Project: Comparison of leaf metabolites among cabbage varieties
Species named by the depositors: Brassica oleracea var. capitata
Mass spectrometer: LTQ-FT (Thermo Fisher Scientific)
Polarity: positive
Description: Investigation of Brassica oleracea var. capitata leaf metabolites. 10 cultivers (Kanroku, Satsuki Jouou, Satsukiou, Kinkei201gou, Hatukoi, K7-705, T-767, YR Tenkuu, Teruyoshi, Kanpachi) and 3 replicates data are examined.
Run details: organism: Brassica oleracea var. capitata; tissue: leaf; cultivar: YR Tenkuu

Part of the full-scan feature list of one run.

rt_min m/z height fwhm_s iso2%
0.25 1217.518 3.1e3 11 -
0.30 378.028 2.2e3 11 -
0.30 1140.579 2.1e3 13 -
0.33 309.004 2.9e4 26 -
0.33 810.477 1.8e3 21 -
0.36 236.182 5.5e3 23 -
0.39 821.390 3.0e3 21 -
0.39 609.208 1.8e3 16 -
0.42 835.412 2.6e3 18 -
0.42 1337.877 2.6e3 23 -
0.42 613.275 2.1e3 20 -
0.46 236.184 2.3e4 9 -
0.46 551.330 2.5e3 17 -
0.49 313.991 4.6e3 33 -
0.49 309.986 4.3e3 16 -
0.49 986.307 2.9e3 16 -
0.49 821.362 1.8e3 23 -
0.52 311.001 2.9e4 21 -
0.52 307.989 6.5e3 34 -
0.52 378.040 4.2e3 24 -
0.52 1219.480 1.5e3 11 -
0.55 309.004 2.9e4 15 -
0.55 609.229 4.8e3 53 -
0.57 312.998 8.3e3 11 -
0.57 611.309 1.6e3 7 -
0.60 550.827 2.8e3 34 -
0.60 609.175 1.4e3 22 -
0.68 829.389 5.4e3 16 -
0.68 1217.605 3.0e3 15 -
0.70 1127.690 2.8e3 9 -
0.70 378.044 1.9e3 28 -
0.73 235.177 2.8e4 20 -
0.79 1101.616 8.5e3 37 -
0.79 609.325 2.5e3 60 -
0.79 309.902 1.2e3 9 -
0.82 540.613 5.5e3 13 -
0.82 609.222 1.5e3 13 -
0.85 378.031 7.5e3 13 -
0.85 811.941 3.5e3 20 -
0.85 821.390 3.1e3 20 -
0.85 1103.641 2.5e3 21 -
0.85 1107.707 2.4e3 39 -
0.85 309.008 2.4e3 37 -
0.85 1114.979 2.1e3 13 -
0.85 310.007 2.0e3 33 -
0.89 1279.556 3.5e3 31 -
0.92 313.992 5.8e3 16 -
0.92 269.947 5.8e3 18 -
0.92 611.277 5.1e3 16 -
0.92 312.000 4.9e3 11 -
0.92 267.953 3.6e3 13 -
0.92 1233.550 3.5e3 16 -
0.92 1337.877 3.4e3 41 -
0.92 810.477 3.1e3 21 -
0.92 1122.546 2.8e3 26 -
0.95 236.184 3.9e4 26 -
0.95 267.951 3.1e4 45 -
0.95 811.401 2.8e4 13 -
0.95 380.032 1.7e4 26 -
0.95 1123.716 1.5e4 45 -
0.95 540.612 1.4e4 22 -
0.95 312.998 1.4e4 26 -
0.95 818.397 1.2e4 8 -
0.95 811.902 1.1e4 17 -
0.95 1101.769 8.2e3 15 -
0.95 819.417 8.2e3 28 -
0.95 308.977 5.6e3 8 -
0.95 1081.222 5.4e3 9 -
0.95 818.868 4.4e3 13 -
0.95 235.174 3.6e3 32 -
0.95 1217.639 2.4e3 16 -
0.98 810.341 9.2e3 8 -
0.98 309.986 3.7e3 26 -
1.06 265.956 2.6e3 17 -
1.06 1139.585 2.0e3 15 -
1.06 811.957 1.3e3 10 -
1.14 1125.727 3.7e3 16 -
1.19 312.998 9.6e3 11 -
1.19 313.991 4.4e3 17 -
1.19 1217.605 2.0e3 13 -
1.33 1121.732 3.0e3 13 -
1.33 309.978 1.7e3 18 -
1.38 1123.053 2.2e3 29 -
1.38 380.023 1.3e3 14 -
1.44 540.612 3.1e4 7 -
1.44 609.238 3.1e4 8 -
1.44 1360.762 2.9e4 8 -
1.44 312.998 2.1e4 8 -
1.44 810.341 1.9e4 8 -
1.44 812.419 1.7e4 10 -
1.44 1102.637 1.1e4 26 -
1.44 818.898 9.4e3 8 -
1.44 1495.751 8.8e3 20 -
1.44 1080.219 7.9e3 13 -
1.44 611.267 6.3e3 13 -
1.44 265.956 6.2e3 11 -
1.44 818.873 6.2e3 10 -
1.44 811.457 6.0e3 11 -
1.44 835.410 5.8e3 16 -
1.44 1217.605 5.8e3 18 -
1.44 821.892 5.4e3 7 -
1.44 1115.521 4.6e3 9 -
1.44 810.476 4.0e3 10 -
1.44 280.006 3.8e3 8 -
1.44 821.866 3.7e3 26 -
1.44 811.941 3.3e3 16 -
1.44 1123.794 2.7e3 44 -
1.49 1103.609 2.1e3 28 -
1.52 378.029 3.7e3 13 -
1.52 380.041 1.2e3 23 -
1.56 378.040 3.9e3 13 -
1.56 312.005 1.2e3 18 -
1.65 310.994 4.9e3 10 -
1.65 1279.557 3.4e3 18 -
1.65 1233.551 2.9e3 16 -
1.65 1337.879 2.3e3 18 -
1.68 810.979 2.1e3 28 -
1.74 236.184 2.1e4 10 -
1.74 1361.163 2.2e3 23 -
1.81 1123.718 1.6e4 31 -
1.81 1265.543 2.3e3 13 -
1.84 625.251 1.9e3 13 -
1.96 265.953 2.5e4 17 -
2.00 309.004 4.0e4 13 -
2.00 1125.727 3.3e3 30 -
2.03 378.040 5.6e3 11 -
2.03 309.986 4.7e3 11 -
2.06 1102.619 7.4e3 35 -
2.06 821.389 4.5e3 26 -
2.06 265.948 4.3e3 11 -
2.06 1103.742 3.7e3 8 -
2.06 235.186 3.2e3 21 -
2.06 810.299 3.0e3 14 -
2.06 642.275 2.4e3 21 -
2.12 312.998 2.1e4 18 -
2.12 311.992 1.5e4 30 -
2.12 377.041 1.3e4 35 -
2.12 379.038 1.2e4 36 -
2.12 307.989 1.1e4 19 -
2.12 818.397 1.1e4 10 -
2.12 1120.729 1.0e4 35 -
2.12 309.986 6.1e3 11 -
2.12 609.229 5.6e3 19 -
2.12 818.369 5.5e3 33 -
2.12 812.919 5.3e3 16 -
2.12 810.476 5.3e3 11 -
2.12 1217.458 4.4e3 22 -
2.12 1118.652 4.2e3 15 -
2.12 812.403 3.4e3 30 -
2.14 235.179 3.9e4 33 -
2.14 380.032 1.8e4 39 -
2.14 311.988 1.1e4 33 -
2.14 267.949 9.1e3 10 -
2.14 1116.056 8.5e3 17 -
2.14 269.948 8.5e3 26 -
2.14 378.025 6.1e3 21 -
2.14 265.949 5.3e3 8 -
2.14 811.941 4.1e3 17 -
2.14 810.805 3.1e3 28 -
2.14 1102.566 2.4e3 18 -
2.22 1123.051 4.2e3 35 -
2.22 611.275 2.9e3 22 -
2.24 236.180 4.7e3 47 -
2.24 1361.827 3.7e3 14 -
2.24 812.379 3.2e3 9 -
2.27 1125.612 4.7e3 45 -
2.33 1080.218 6.1e3 24 -
2.33 818.960 2.2e3 9 -
2.35 1218.607 2.7e3 13 -
2.38 1361.262 4.0e4 28 -
2.38 309.991 3.6e4 33 -
2.38 641.271 1.6e4 31 -
2.38 821.408 1.3e4 56 -
2.38 1362.767 9.7e3 34 -
2.38 307.989 8.6e3 14 -
2.38 811.877 8.2e3 28 -
2.38 1081.223 7.7e3 30 -
2.38 308.997 7.6e3 28 -
2.38 818.898 6.7e3 9 -
2.38 609.228 5.0e3 12 -
2.38 821.892 4.4e3 19 -
2.38 1218.475 3.8e3 60 -
2.38 1103.641 2.9e3 36 -
2.41 540.612 3.3e4 9 -
2.41 810.340 2.6e4 9 -
2.41 380.032 2.4e4 16 -
2.41 834.409 1.5e4 12 -
2.41 309.986 8.8e3 7 -
2.41 810.823 4.2e3 11 -
2.41 267.953 3.8e3 12 -
2.41 626.345 2.6e3 14 -
2.51 608.275 8.2e3 27 -
2.53 310.002 2.9e4 7 -
2.53 309.985 8.3e3 10 -
2.53 611.279 6.3e3 21 -
2.59 1080.224 5.7e3 13 -
2.59 1102.782 3.1e3 14 -
2.59 1122.548 2.0e3 15 -
2.59 812.381 1.9e3 16 -
2.62 1114.523 3.0e3 21 -
2.66 1123.534 6.0e3 36 -
2.69 1360.768 3.9e4 8 -
2.69 1119.729 2.9e4 14 -
2.69 641.272 2.6e4 8 -
2.69 1114.557 2.5e4 8 -
2.69 834.412 2.2e4 8 -
2.69 1123.718 2.1e4 45 -
2.69 377.042 1.9e4 13 -
2.69 309.986 1.8e4 6 -
2.69 311.999 1.8e4 6 -
2.69 269.948 1.4e4 8 -
2.69 610.307 1.4e4 8 -
2.69 579.272 1.4e4 8 -
2.69 1102.632 1.2e4 20 -
2.69 1104.710 1.2e4 15 -
2.69 626.280 1.1e4 11 -
2.69 1217.522 1.1e4 8 -
2.69 311.005 9.6e3 16 -
2.69 829.393 9.1e3 11 -
2.69 1361.719 8.6e3 8 -
2.69 1101.555 8.5e3 11 -
2.69 611.301 6.8e3 11 -
2.69 1115.025 6.8e3 20 -
2.69 381.036 6.1e3 18 -
2.69 308.977 6.1e3 15 -
2.69 984.319 4.2e3 14 -
2.69 1123.797 3.4e3 13 -
2.69 1217.467 3.3e3 26 -
2.69 309.979 3.2e3 13 -
2.69 1118.768 3.1e3 14 -
2.69 376.020 2.7e3 17 -
2.69 312.991 2.2e3 24 -
2.72 812.404 4.3e3 21 -
2.72 821.359 1.9e3 10 -
2.72 1139.586 1.7e3 17 -
2.72 380.025 1.6e3 10 -
2.94 269.948 4.1e3 12 -
2.98 378.018 1.4e3 13 -
3.01 1218.521 3.5e3 13 -
3.03 610.260 4.0e4 8 -
3.03 1360.764 3.8e4 8 -
3.03 1114.555 2.9e4 8 -
3.03 380.032 2.8e4 15 -
3.03 641.272 2.4e4 8 -
3.03 311.992 2.2e4 10 -
3.03 1101.633 2.0e4 15 -
3.03 834.912 1.9e4 8 -
3.03 610.307 1.6e4 8 -
3.03 821.910 1.5e4 18 -
3.03 269.948 1.3e4 8 -
3.03 1124.722 1.3e4 67 -
3.03 1495.750 1.1e4 8 -
3.03 818.366 1.1e4 17 -
3.03 309.986 1.1e4 8 -
3.03 818.398 1.1e4 10 -
3.03 1120.729 1.1e4 8 -
3.03 1080.890 1.0e4 15 -
3.03 609.230 7.9e3 20 -
3.03 236.182 7.2e3 8 -
3.03 1280.561 6.6e3 13 -
3.03 1125.544 6.2e3 18 -
3.03 1102.774 5.6e3 8 -
3.03 829.391 5.2e3 20 -
3.03 1217.606 4.5e3 11 -
3.03 1118.651 4.1e3 8 -
3.03 1219.471 3.8e3 15 -
3.03 810.803 3.8e3 7 -
3.03 378.025 3.5e3 17 -
3.03 607.243 3.3e3 18 -
3.06 1081.224 3.9e3 17 -
3.06 380.041 2.2e3 10 -
3.06 818.437 1.9e3 11 -
3.06 625.290 1.4e3 25 -
3.10 235.183 1.8e4 11 -
3.10 378.041 4.3e3 13 -
3.10 1124.537 3.9e3 17 -
3.13 1217.477 3.1e3 11 -
3.13 821.891 2.8e3 46 -
3.22 1337.884 3.9e3 27 -
3.25 984.313 2.3e3 16 -
3.32 540.612 3.7e4 8 -
3.32 1360.761 3.4e4 8 -
3.32 1115.054 3.2e4 8 -
3.32 641.271 2.0e4 8 -
3.32 311.992 2.0e4 9 -
3.32 612.290 1.7e4 8 -
3.32 834.409 1.7e4 15 -
3.32 811.440 1.6e4 8 -
3.32 818.398 1.5e4 11 -
3.32 1080.554 1.5e4 8 -
3.32 269.948 1.3e4 8 -
3.32 657.265 1.3e4 8 -
3.32 1080.887 1.1e4 8 -
3.32 811.457 1.0e4 10 -
3.32 818.369 9.8e3 11 -
3.32 1220.562 8.9e3 8 -
3.32 810.978 8.2e3 10 -
3.32 223.548 7.0e3 11 -
3.32 811.942 6.2e3 8 -
3.32 812.921 4.4e3 28 -
3.32 821.363 4.1e3 13 -
3.32 1115.488 3.2e3 13 -
3.32 611.276 3.1e3 22 -
3.32 1125.760 2.6e3 26 -
3.32 380.022 2.4e3 19 -
3.38 1123.504 2.3e3 28 -
3.41 236.184 3.9e4 40 -
3.41 308.005 2.1e4 15 -
3.44 267.951 2.9e4 22 -
3.44 1362.768 6.7e3 7 -
3.44 309.986 3.3e3 13 -
3.44 223.549 3.3e3 18 -
3.44 625.257 1.3e3 17 -
3.54 1103.644 1.8e3 19 -
3.60 1125.759 2.3e3 13 -
3.62 269.948 3.8e3 11 -
3.62 1124.797 2.4e3 15 -
3.62 1218.476 2.1e3 27 -
3.62 267.954 1.8e3 29 -
3.65 309.004 3.8e4 18 -
3.65 267.951 1.8e4 17 -
3.65 1217.605 3.1e3 20 -
3.65 1139.576 1.6e3 11 -
3.68 1337.876 3.4e3 31 -
3.68 984.312 3.3e3 10 -
3.78 223.548 3.5e3 13 -
3.81 265.954 3.8e4 20 -
3.81 235.179 3.7e4 37 -
3.81 267.951 3.6e4 6 -
3.81 811.401 3.4e4 19 -
3.81 312.998 1.7e4 21 -
3.81 834.409 1.5e4 21 -
3.81 818.397 1.1e4 10 -
3.81 1495.756 8.6e3 21 -
3.81 307.990 8.6e3 6 -
3.81 269.947 8.3e3 9 -
3.81 811.878 8.2e3 22 -
3.81 1233.549 8.2e3 8 -
3.81 608.274 7.4e3 22 -
3.81 1220.565 7.0e3 30 -
3.81 609.349 4.6e3 13 -
3.81 309.986 4.6e3 29 -
3.81 818.869 4.4e3 32 -
3.81 1119.657 3.6e3 12 -
3.81 1369.259 3.5e3 23 -
3.84 1126.045 6.2e3 24 -
3.86 1101.616 1.1e4 30 -
3.86 359.772 5.0e3 19 -
3.86 1279.559 4.1e3 14 -
3.86 821.391 3.6e3 16 -
3.86 236.190 2.5e3 14 -
3.94 235.179 2.8e4 11 -
3.94 611.276 3.4e3 22 -
3.99 265.954 4.0e4 8 -
3.99 267.951 4.0e4 14 -
3.99 609.238 3.8e4 14 -
3.99 540.612 3.0e4 8 -
3.99 380.032 2.4e4 27 -
3.99 1123.717 2.1e4 71 -
3.99 269.948 1.1e4 14 -
3.99 1102.636 1.0e4 21 -
3.99 1116.059 9.9e3 16 -
3.99 811.903 9.5e3 21 -
3.99 1101.557 5.9e3 19 -
3.99 1217.607 4.8e3 14 -
3.99 1217.467 4.1e3 56 -
3.99 1114.520 4.0e3 14 -
3.99 1116.560 3.8e3 11 -
3.99 1234.559 3.2e3 12 -
3.99 1114.485 2.4e3 14 -
4.01 810.339 2.7e4 13 -
4.01 1123.795 4.3e3 13 -
4.01 1126.548 3.8e3 29 -
4.01 1123.051 3.0e3 35 -
4.01 1361.715 2.6e3 14 -
4.01 1125.762 1.9e3 29 -
4.04 821.391 3.6e3 7 -
4.04 611.310 1.6e3 11 -
4.07 1361.213 5.9e3 14 -
4.07 1118.691 5.4e3 14 -
4.07 1218.522 3.6e3 8 -
4.07 611.268 3.1e3 17 -
4.07 1114.992 1.9e3 16 -
4.07 1124.466 1.4e3 7 -
4.13 1335.823 2.0e3 10 -
4.23 309.009 2.2e3 11 -
4.38 821.863 1.9e3 22 -
4.42 1337.877 4.9e3 16 -
4.42 1127.692 3.6e3 33 -
4.42 607.242 2.2e3 13 -
4.45 265.954 1.6e4 11 -
4.48 267.951 3.3e4 22 -
4.48 311.992 1.6e4 13 -
4.48 380.032 1.5e4 17 -
4.48 1101.616 1.4e4 18 -
4.48 540.947 1.2e4 13 -
4.48 311.988 1.1e4 11 -
4.48 379.038 9.3e3 20 -
4.48 378.025 6.3e3 9 -
4.48 812.404 6.1e3 11 -
